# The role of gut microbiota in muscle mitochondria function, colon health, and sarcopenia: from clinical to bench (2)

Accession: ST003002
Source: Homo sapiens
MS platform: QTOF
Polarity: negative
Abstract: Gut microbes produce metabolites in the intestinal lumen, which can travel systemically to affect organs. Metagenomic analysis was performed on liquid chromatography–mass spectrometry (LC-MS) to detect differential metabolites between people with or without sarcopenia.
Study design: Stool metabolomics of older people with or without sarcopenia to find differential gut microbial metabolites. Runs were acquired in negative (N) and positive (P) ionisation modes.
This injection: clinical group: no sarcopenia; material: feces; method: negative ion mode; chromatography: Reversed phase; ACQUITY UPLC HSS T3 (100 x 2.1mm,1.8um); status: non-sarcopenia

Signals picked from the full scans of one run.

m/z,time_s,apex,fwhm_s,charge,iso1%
451.241,448,4.0e2,2,-,-
573.195,448,3.9e2,3,-,-
424.245,448,3.9e2,2,-,-
555.221,448,3.7e2,3,-,-
193.815,448,3.3e2,4,-,-
132.899,448,3.3e2,2,-,-
529.867,448,3.1e2,15,-,-
78.959,448,3.3e2,20,-,-
549.273,448,3.2e2,2,-,-
197.962,449,3.8e2,9,-,-
178.834,449,3.7e2,3,-,-
469.309,449,3.3e2,2,-,-
768.861,449,3.0e2,28,-,-
399.183,449,7.9e2,4,-,-
493.351,449,5.5e2,3,-,-
198.907,449,4.1e2,3,-,-
119.947,450,3.2e2,14,-,-
172.884,450,3.8e2,3,-,-
94.981,450,2.5e2,4,-,-
711.334,451,9.9e2,3,1,41
738.353,451,8.4e2,3,1,34
675.357,451,7.2e2,2,-,-
735.377,451,4.7e2,2,-,-
499.916,451,3.4e2,9,-,-
554.322,452,5.0e2,8,-,-
770.861,452,2.6e2,4,-,-
518.145,452,4.9e2,3,-,-
487.272,452,4.6e2,9,-,-
549.274,452,3.7e2,4,-,-
805.557,453,9.6e2,3,-,-
516.148,453,6.9e2,4,-,-
511.233,453,5.7e2,10,-,-
555.221,453,4.8e2,3,-,-
539.244,453,4.6e2,8,-,-
524.311,453,3.5e2,4,-,-
449.242,453,1.3e3,4,1,24
491.210,453,5.7e2,2,-,-
573.194,453,5.7e2,4,-,-
473.287,454,1.1e3,5,1,28
556.119,454,5.6e2,5,-,-
132.900,454,3.8e2,4,-,-
766.535,454,1.2e3,3,1,44
193.815,455,3.4e2,6,-,-
488.236,455,1.3e3,3,-,-
436.335,455,1.2e3,4,-,-
499.329,455,4.3e2,4,-,-
395.278,456,7.3e2,3,-,-
195.139,456,4.8e2,3,-,-
198.907,456,4.1e2,4,-,-
270.974,456,3.4e2,8,-,-
239.128,456,1.3e3,4,-,-
471.346,456,8.9e2,3,-,-
529.866,456,3.6e2,11,-,-
241.180,457,5.1e2,11,-,-
265.180,457,6.0e2,2,-,-
78.959,457,3.4e2,5,-,-
97.931,457,3.1e2,11,-,-
451.299,458,5.4e2,4,-,-
768.862,458,3.3e2,5,-,-
509.220,458,9.3e2,5,-,-
524.169,458,3.8e2,2,-,-
485.256,459,1.1e3,4,1,31
550.110,459,8.3e2,4,-,-
495.330,459,6.2e2,23,-,-
117.020,459,5.0e2,72,-,-
137.892,459,3.8e2,12,-,-
197.962,459,3.8e2,6,-,-
489.194,459,1.4e3,2,1,34
447.227,459,1.4e3,4,1,30
161.914,459,7.8e2,4,-,-
227.201,459,7.4e2,3,-,-
574.172,459,5.4e2,2,-,-
132.900,459,4.6e2,6,-,-
178.834,459,4.3e2,15,-,-
880.486,459,4.3e2,2,-,-
277.770,459,3.6e2,29,-,-
537.229,459,3.4e2,3,-,-
241.793,460,9.1e2,32,-,-
552.107,460,8.6e2,4,-,-
571.178,460,8.2e2,4,-,-
550.232,460,4.7e2,4,-,-
553.207,460,4.6e2,3,-,-
537.325,460,4.3e2,6,-,-
573.176,460,3.1e2,2,-,-
189.861,460,2.3e2,3,-,-
243.790,460,5.5e2,34,-,-
526.186,460,3.6e2,3,-,-
222.830,460,3.4e2,6,-,-
471.271,461,9.5e2,6,-,-
279.767,461,3.0e2,7,-,-
547.257,461,3.7e2,5,-,-
270.974,461,3.0e2,7,-,-
500.912,461,2.4e2,4,-,-
634.889,462,3.4e2,11,-,-
361.205,462,3.0e2,5,-,-
469.308,463,4.0e2,7,-,-
195.933,463,5.8e2,28,-,-
193.815,463,3.4e2,4,-,-
171.104,463,2.7e2,3,-,-
427.259,464,7.7e2,3,-,-
451.170,464,5.0e2,2,-,-
451.305,464,4.6e2,2,-,-
59.015,464,1.1e3,6,-,-
169.160,464,6.0e2,42,-,-
437.341,465,1.2e3,4,1,29
293.175,465,3.2e2,4,-,-
499.330,465,8.5e2,4,-,-
500.336,465,5.3e2,3,-,-
983.990,465,4.3e2,203,-,-
472.312,465,3.9e2,3,-,-
211.000,466,4.2e2,70,-,-
218.006,466,2.8e2,7,-,-
474.261,467,6.5e2,3,-,-
449.324,467,4.9e2,3,-,-
512.320,467,3.5e2,2,-,-
137.892,467,2.9e2,6,-,-
493.357,467,1.2e3,3,-,-
494.361,467,7.0e2,3,-,-
194.927,467,4.3e2,15,-,-
550.091,467,3.8e2,3,-,-
176.837,467,3.5e2,6,-,-
483.287,468,1.1e3,5,1,33
510.306,468,6.8e2,5,1,46
775.512,468,5.6e2,2,-,-
469.256,468,4.6e2,3,-,-
548.094,468,4.6e2,3,-,-
551.303,468,4.5e2,7,-,-
556.350,468,3.4e2,2,-,-
483.242,468,5.5e2,3,-,-
472.230,468,5.2e2,3,-,-
145.865,468,4.3e2,55,-,-
420.251,469,3.7e2,2,-,-
160.935,469,3.4e2,5,-,-
241.217,469,3.3e2,2,-,-
311.222,469,2.9e2,6,-,-
201.025,470,6.4e2,41,-,-
497.292,470,3.4e2,10,-,-
524.311,470,3.1e2,4,-,-
376.233,470,3.7e2,2,-,-
173.013,470,3.4e2,8,-,-
284.931,470,3.4e2,7,-,-
349.214,471,4.8e2,2,-,-
227.165,471,1.4e3,36,-,-
210.949,472,7.2e2,27,-,-
425.245,472,8.4e2,3,-,-
172.884,472,5.5e2,45,-,-
119.947,472,3.1e2,5,-,-
452.265,473,5.3e2,3,-,-
201.904,473,3.3e2,9,-,-
417.264,473,7.8e2,3,-,-
230.184,473,6.4e2,29,-,-
101.002,473,4.2e2,18,-,-
141.017,474,1.0e3,36,-,-
270.974,474,4.4e2,11,-,-
211.946,475,8.3e2,19,-,-
315.253,475,8.8e2,3,-,-
198.907,475,4.9e2,27,-,-
504.331,476,5.5e2,3,-,-
359.280,476,4.9e2,2,-,-
173.012,476,3.5e2,5,-,-
143.991,476,2.9e2,4,-,-
515.302,478,6.6e2,5,-,-
634.888,478,3.7e2,12,-,-
178.834,479,3.4e2,9,-,-
247.892,479,3.0e2,9,-,-
495.325,479,7.0e2,5,-,-
519.366,479,5.7e2,3,-,-
536.228,479,4.5e2,5,-,-
520.263,479,4.3e2,6,-,-
241.216,480,1.3e3,6,1,20
496.219,480,5.8e2,5,-,-
899.511,480,2.9e2,2,-,-
523.238,480,1.4e3,6,1,31
451.304,480,3.5e2,3,-,-
78.959,480,3.3e2,6,-,-
463.305,481,4.5e2,3,-,-
713.349,481,3.7e2,2,-,-
499.308,483,3.7e2,6,-,-
176.837,484,3.5e2,16,-,-
481.352,484,1.4e3,4,1,30
457.307,484,6.7e2,3,-,-
263.165,484,4.3e2,3,-,-
98.956,484,3.4e2,3,-,-
194.927,485,3.1e2,4,-,-
197.906,485,1.1e3,33,-,-
173.013,485,3.6e2,7,-,-
279.767,485,2.9e2,4,-,-
119.947,486,3.9e2,6,-,-
199.902,486,5.0e2,33,-,-
473.216,486,4.0e2,3,-,-
160.936,486,3.8e2,21,-,-
495.367,487,8.7e2,3,-,-
407.327,487,5.8e2,2,-,-
471.325,487,5.1e2,3,-,-
183.175,487,5.1e2,27,-,-
451.305,487,3.5e2,2,-,-
241.181,488,7.0e2,31,-,-
476.277,488,5.9e2,2,-,-
351.229,489,5.9e2,3,-,-
770.861,489,3.1e2,3,-,-
